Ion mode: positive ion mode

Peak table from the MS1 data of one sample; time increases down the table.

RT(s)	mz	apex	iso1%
696	225.091	3.7e5	-
696	300.144	3.5e5	-
696	143.959	3.5e5	-
696	253.954	3.2e5	-
696	175.977	3.0e5	-
696	175.018	2.8e5	-
696	216.045	2.6e5	-
696	144.958	2.3e5	-
696	191.036	2.1e5	-
696	251.080	1.4e5	-
700	168.051	3.2e5	-
700	227.016	2.9e5	-
700	173.026	2.1e5	-
700	118.943	2.1e5	-
700	199.013	2.0e5	-
700	145.954	1.9e5	-
703	273.167	8.1e5	-
703	159.969	3.7e5	-
703	140.996	2.1e5	-
706	218.044	7.1e5	-
706	158.974	5.1e5	-
706	150.041	2.8e5	-
706	296.070	2.2e5	-
706	174.021	1.7e5	-
706	218.025	1.7e5	-
709	255.970	7.5e5	-
709	420.319	5.2e5	-
709	205.016	4.8e5	-
709	101.149	4.4e5	-
709	156.990	2.6e5	-
712	484.146	6.0e5	-
712	156.010	2.5e5	-
712	293.175	2.3e5	-
712	156.990	2.3e5	-
712	107.541	2.2e5	-
715	182.985	7.0e5	-
715	296.070	3.6e5	-
715	170.066	1.8e5	-
715	171.099	1.7e5	-
715	160.985	1.2e5	-
